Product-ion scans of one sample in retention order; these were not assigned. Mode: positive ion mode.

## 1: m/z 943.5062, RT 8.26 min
943.500,100  941.705,16  199.164,12  283.267,10  377.197,10  567.307,9  940.568,9  233.181,8  367.206,8  941.761,8  939.560,8  101.059,8  95.082,7  106.040,7  126.099,7  165.090,7  177.096,7  443.201,7  521.219,7  262.254,7  105.041,7  298.745,7  333.214,7  738.539,6  143.105,6  235.210,6  277.144,6  301.134,6  401.262,6  407.290,6  423.269,6  598.895,6  872.575,6  151.109,6  179.087,6  199.016,6

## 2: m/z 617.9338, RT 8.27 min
615.454,100  617.932,74  615.957,67  606.929,26  601.467,20  457.376,18  133.084,16  421.242,16  167.106,14  607.946,14  607.430,13  117.093,12  295.161,11  609.931,11  614.925,11  616.043,11  249.156,10  321.106,10  347.251,10  119.082,10  177.097,10  442.205,10  615.768,10  239.179,9  410.382,9  123.039,9  191.136,9  197.105,9  455.374,9  545.226,9  102.065,9  134.089,9  256.172,9  289.167,8  301.172,8  323.255,8

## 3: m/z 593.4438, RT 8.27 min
593.440,100  584.924,11  585.433,9  585.938,7  177.110,6  133.083,6  411.353,6  458.788,6  587.411,5  177.086,5  587.914,5  341.338,4  589.966,4  569.317,4  168.105,3  301.186,3  377.213,3  527.397,3  221.157,3  297.315,3  576.928,3  591.423,3  276.162,3  339.214,3  575.463,3  591.377,3  552.887,3  109.104,3  357.068,3  379.340,3  557.431,3  586.923,3

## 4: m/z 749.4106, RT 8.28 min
749.405,100  629.458,23  385.283,19  648.477,13  743.056,12  239.083,10  243.177,10  365.134,9  115.113,8  298.743,8  231.194,8  173.154,8  747.459,6  747.539,6  630.467,6  357.780,6  272.191,5  429.295,5  745.574,5  337.105,5  357.285,5  123.112,5  283.113,5  283.254,5  287.138,5  289.233,5  449.316,5  736.558,5  227.161,4  278.221,4  371.160,4  572.134,4  575.263,4  649.479,4  744.050,4  228.123,4

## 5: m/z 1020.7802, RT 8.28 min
1020.778,100  201.111,12  231.190,11  1017.507,11  275.198,10  1018.488,10  599.284,9  270.839,8  1003.757,8  223.163,8  563.413,8  620.414,8  237.114,7  414.233,7  107.047,7  347.262,7  423.216,7  791.369,7  255.161,7  290.246,7  349.258,7  145.102,6  161.091,6  173.150,6  215.164,6  365.152,6  423.183,6  142.079,6  177.094,6  121.100,6  155.015,6  516.338,6  566.404,6  580.343,6  1017.616,5  749.430,5

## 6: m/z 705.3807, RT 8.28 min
365.136,100  705.382,49  366.137,23  585.429,10  367.133,8  703.513,6  338.104,5  689.472,5  221.133,5  409.335,5  108.084,4  227.131,4  365.183,4  119.085,4  174.149,4  287.142,4  291.199,4  478.343,4  586.430,4  649.494,4  195.124,3  239.088,3  253.117,3  394.292,3  421.230,3  605.452,3  101.059,3  153.063,3  390.275,3  142.935,3  177.110,3  299.291,3  317.207,3  343.152,3  400.224,3  604.439,3

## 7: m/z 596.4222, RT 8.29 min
593.439,100  593.945,67  594.446,36  596.423,33  584.934,20  585.431,17  587.405,16  133.083,14  406.260,10  264.283,10  299.243,9  342.194,9  411.355,9  449.379,9  473.316,9  518.898,9  577.644,9  458.780,9  585.924,9  188.130,8  239.126,8  312.304,8  487.268,8  177.158,8  205.103,8  275.179,8  339.225,8  593.590,8  134.090,7  135.081,7  233.075,7  255.190,7  261.118,7  262.254,7  341.337,7  587.895,7

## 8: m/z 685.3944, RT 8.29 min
685.391,100  603.441,10  178.096,6  483.360,6  683.488,6  177.087,5  325.199,5  409.221,5  604.446,4  351.335,4  495.369,4  633.477,4  247.840,3  377.195,3  422.390,3  630.952,3  143.099,3  207.190,3  342.271,3  371.171,3  410.221,3  535.247,3  545.226,3  119.085,3  155.129,3  210.125,3  223.095,3  229.137,3  245.128,3  295.178,3  398.214,3  415.237,3  429.241,3  437.336,3  163.141,3  170.101,3

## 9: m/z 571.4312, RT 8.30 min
571.429,100  133.084,20  562.910,16  563.915,15  565.893,14  563.418,13  566.397,10  365.130,9  335.294,9  535.394,9  319.196,8  424.369,8  569.446,8  124.082,8  253.065,8  421.255,8  423.365,8  540.924,7  235.060,7  289.167,7  185.029,7  362.221,7  568.406,7  259.165,6  536.595,6  552.504,6  553.502,6  230.152,6  563.049,6  565.382,6  417.188,6  447.401,6  555.372,6  569.364,6  105.033,6

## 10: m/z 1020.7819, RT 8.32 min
1020.776,100  231.194,17  1017.504,8  347.275,8  1004.776,7  173.150,5  289.233,5  127.110,5  517.373,5  1003.735,5  1018.734,5  232.195,5  707.403,5  131.084,5  159.141,5  177.110,4  233.163,4  539.413,4  1017.745,4  283.154,4  877.173,4  174.157,4  245.227,4  283.257,4  308.249,4  317.246,4  649.504,4  676.393,4  972.663,4  1005.746,4  1012.523,4  139.071,4  371.141,4  677.446,4  1018.009,4  1018.491,4

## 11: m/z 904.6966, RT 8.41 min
904.696,100  560.393,14  887.668,14  365.133,10  888.656,10  125.092,7  651.233,7  848.228,7  133.085,7  219.128,7  861.954,7  206.987,7  269.721,7  577.406,7  846.382,7  253.294,6  268.166,6  295.230,6  371.194,6  557.403,6  139.078,6  383.210,6  447.363,6  513.342,6  517.377,6  900.199,6  239.163,6  578.309,6  647.252,6  859.574,6  902.592,6  303.194,6  388.249,6  463.797,6  473.321,6  645.483,6

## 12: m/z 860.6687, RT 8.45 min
860.666,100  489.367,20  844.638,12  265.161,10  858.563,8  95.088,7  397.191,7  624.567,7  385.365,7  483.274,7  490.371,7  843.626,7  116.071,7  133.082,7  209.149,7  125.137,6  311.226,6  338.117,6  857.128,6  101.057,6  123.128,6  231.136,6  236.135,6  317.164,6  427.369,6  547.473,6  657.132,6  843.683,6  177.102,6  233.114,6  252.118,6  341.261,6  519.357,6  520.375,6  845.648,6  158.112,5

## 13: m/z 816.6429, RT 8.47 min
816.641,100  133.082,10  177.089,10  799.613,10  385.367,8  656.531,8  814.613,7  413.263,7  474.351,7  477.345,7  209.149,7  117.084,7  365.133,6  800.621,6  427.168,6  337.107,6  309.167,5  486.285,5  305.046,5  417.294,5  473.269,5  796.587,5  378.241,5  663.508,5  814.460,5  111.075,5  239.197,5  474.381,5  531.326,5  673.475,5  189.168,4  275.125,4  341.345,4  479.344,4  135.116,4  193.120,4

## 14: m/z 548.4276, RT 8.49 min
548.425,100  539.911,56  540.414,54  540.916,44  542.391,38  173.153,34  298.738,25  269.717,24  541.419,23  295.226,22  115.110,19  543.393,16  243.176,14  231.190,14  115.073,13  299.236,13  542.886,13  289.234,13  195.137,12  175.131,11  311.216,11  545.383,11  232.180,10  233.175,10  533.439,10  546.636,10  271.215,9  172.106,9  241.194,9  261.205,9  307.746,9  543.479,9

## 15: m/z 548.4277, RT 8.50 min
548.424,100  539.909,70  540.414,46  173.152,17  295.225,15  542.389,15  542.891,14  540.917,13  231.193,13  269.718,11  115.110,9  233.172,8  543.386,8  175.133,8  298.740,8  277.215,7  533.455,7  117.090,7  541.414,7  174.154,6  214.152,6  243.175,6  337.106,6  327.757,6  272.196,5  270.211,5  356.778,5  347.294,5  239.234,5  291.214,4  296.228,4  505.342,4  347.270,4

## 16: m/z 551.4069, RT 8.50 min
551.404,100  548.924,67  295.225,35  540.413,35  539.909,33  548.424,33  542.889,28  542.391,24  540.917,21  173.152,17  115.111,16  269.715,16  231.194,14  549.424,14  543.388,13  277.211,13  117.091,12  243.171,10  296.232,10  533.449,9  175.127,8  278.219,8  233.174,8  541.415,8  301.224,7  327.751,6  543.891,6  262.210,6  534.465,6  115.076,6  272.203,6

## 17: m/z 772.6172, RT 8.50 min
772.608,100  755.586,11  337.099,10  133.083,9  177.117,9  338.117,9  432.319,7  477.269,7  668.577,7  756.590,7  757.587,7  768.026,7  131.084,7  227.125,7  267.190,7  345.131,7  365.130,7  607.488,7  107.082,6  201.111,6  273.183,6  425.361,6  463.356,6  770.072,6  200.179,6  244.167,6  310.206,6  502.290,6  567.346,6  109.098,6  121.098,6  209.143,6  227.200,6  329.232,6  346.222,6  381.220,6

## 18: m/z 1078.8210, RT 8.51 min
1078.817,100  173.152,9  203.107,9  848.894,9  283.046,9  249.207,8  115.109,8  365.133,8  374.931,8  255.174,7  271.087,7  892.015,7  1061.756,7  242.848,7  347.214,7  1062.683,7  1073.716,7  1075.541,5

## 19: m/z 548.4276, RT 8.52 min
539.910,100  548.426,94  540.412,61  173.152,31  542.889,28  115.110,24  540.912,23  542.386,19  299.237,12  231.192,10  295.225,9  539.497,9  357.285,9  327.759,8  269.715,8  347.271,8  214.170,7  241.195,7  272.187,7  117.088,7  173.114,7  233.172,7  330.232,7  175.134,7  337.100,7  174.154,6  277.212,6  541.415,6  539.312,6  543.386,6  203.166,5  482.380,5  541.695,5

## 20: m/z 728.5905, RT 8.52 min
728.586,100  337.104,20  483.372,16  711.553,13  712.560,12  227.125,12  453.247,12  163.112,11  725.578,7  365.139,7  385.371,7  459.268,7  249.105,7  725.517,7  338.101,6  339.108,6  447.253,5  521.385,5  691.482,5  173.109,5  177.105,5  383.156,5  710.748,5  123.119,5  133.087,5  374.203,5  509.368,5  726.508,5  175.150,4  209.130,4  272.188,4  423.341,4  167.104,4  271.133,4  560.486,4  603.868,4

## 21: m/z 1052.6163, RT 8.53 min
1052.611,100  177.091,64  313.234,64  201.112,43  799.394,30  377.189,28  935.553,25  105.035,24  745.338,22  599.290,22  1036.667,20  105.072,17  123.044,17  437.382,17  753.467,17  812.572,17  130.059,16  178.069,16  203.118,16  273.173,16  309.269,16  414.257,16  415.314,16  501.377,16  565.269,16  746.384,16  107.084,15  125.097,15  193.076,15  369.110,15  401.223,15  841.438,15  1049.771,15  101.061,14  111.046,14  365.140,14

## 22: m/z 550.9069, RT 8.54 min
550.903,100  548.427,52  548.926,47  540.415,44  539.913,40  173.153,20  542.393,18  115.110,15  540.916,14  542.892,14  543.386,12  117.090,11  298.737,11  539.496,8  266.137,8  269.713,8  541.412,8  289.235,8  212.179,7  214.155,7  233.173,7  272.196,7  301.214,7  277.219,6  185.133,6  243.179,6  309.221,6  175.131,6  327.753,6  347.277,5  388.271,5  480.387,5  549.139,5  231.197,4  251.186,4

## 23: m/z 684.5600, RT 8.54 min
684.561,100  667.536,33  133.086,15  668.538,12  632.491,11  369.262,10  294.192,9  371.233,8  631.483,8  351.256,8  341.338,8  669.524,8  365.130,8  682.511,7  682.561,7  366.134,6  337.269,6  650.531,6  681.478,6  615.462,6  141.087,6  109.100,6  295.227,6  226.954,5  613.487,5  651.476,5  121.099,5  246.131,5  133.108,5  215.140,5  225.131,5  231.097,5  281.140,5  341.371,5  441.386,5  529.353,5

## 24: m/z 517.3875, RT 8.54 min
517.383,100  177.089,64  515.363,25  377.191,18  261.142,16  178.096,15  105.033,14  233.109,12  123.044,11  300.052,9  379.200,9  198.131,9  439.367,9  221.148,8  477.314,8  121.065,7  241.147,7  407.230,7  475.320,7  515.404,7  500.227,7  514.431,6

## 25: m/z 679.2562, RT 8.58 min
365.134,100  337.103,42  366.136,17  338.110,9  677.463,7  177.090,4  143.083,4  339.114,4  367.136,3  283.262,3  365.196,3  677.373,3  677.509,3  117.095,3  185.136,2  676.596,2  368.139,2  200.860,2  288.177,2  359.245,2  400.236,2  665.467,2  251.046,2  359.274,2  185.104,2  233.178,2  301.214,2  677.613,2  121.102,2  177.124,2  229.143,2  265.250,2  335.224,2  355.276,2  546.803,2

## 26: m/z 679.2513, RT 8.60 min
365.135,100  337.103,55  366.136,25  338.110,15  677.477,9  339.109,5  283.258,4  367.137,4  676.521,4  115.117,4  123.117,4  143.078,3  177.088,3  676.093,3  367.237,3  383.350,3  105.033,3  219.098,3  365.292,3  544.843,3  202.119,3  213.107,3  502.718,3  292.313,3  481.387,3  659.427,3  111.081,3  216.180,3  221.074,3  255.946,3  300.059,3  365.209,3  379.150,3  436.339,3  677.623,3  107.080,3

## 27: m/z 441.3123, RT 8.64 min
175.014,100  193.027,14  441.311,14  438.397,12  174.950,11  177.113,11  151.102,10  166.095,9  105.072,9  177.023,9  400.705,9  105.029,8  189.094,8  212.104,8  221.148,8  346.799,8  439.390,8  231.215,7  301.162,7  409.263,7  267.267,7  439.172,7  423.381,7  438.339,6  439.304,6

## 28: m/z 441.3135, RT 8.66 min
175.014,100  176.016,21  421.343,17  383.241,11  423.404,11  273.216,10  400.212,10  239.151,10  438.289,10  264.900,9  395.967,9  422.363,9  423.375,9  301.155,9  343.177,9  219.207,8  242.845,8  100.074,8  134.106,8  240.154,8  277.922,8  315.170,8  316.181,8  371.259,8  439.354,7  439.173,6

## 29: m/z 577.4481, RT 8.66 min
577.444,100  568.934,37  571.899,24  569.429,20  173.153,20  141.113,19  569.935,16  112.085,16  365.129,15  563.396,12  571.413,12  298.738,11  227.200,10  330.393,10  337.103,10  327.769,10  115.109,9  197.114,9  241.197,9  255.161,9  328.275,9  557.450,9  421.327,9  572.453,9  575.435,9  448.294,8  238.911,8  251.168,8  269.717,8  415.306,8  527.365,8  147.118,8  243.180,8  330.740,8

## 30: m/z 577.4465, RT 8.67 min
577.443,100  568.933,41  569.436,24  173.151,21  569.933,21  115.111,20  571.908,18  571.409,13  117.090,13  227.198,10  337.102,10  269.717,9  337.317,9  261.105,7  298.739,7  99.078,7  365.132,6  563.395,6  241.102,6  561.502,6  243.181,6  574.402,6  414.826,5  534.971,5  175.126,5  270.226,5  387.276,5  295.107,5  141.110,5  174.163,5  231.196,5  570.953,5  571.678,5

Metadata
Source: Homo sapiens
Mass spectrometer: maXis
Preparation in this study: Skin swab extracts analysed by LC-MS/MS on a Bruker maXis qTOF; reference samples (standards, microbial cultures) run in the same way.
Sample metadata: material: skin swab
Dataset: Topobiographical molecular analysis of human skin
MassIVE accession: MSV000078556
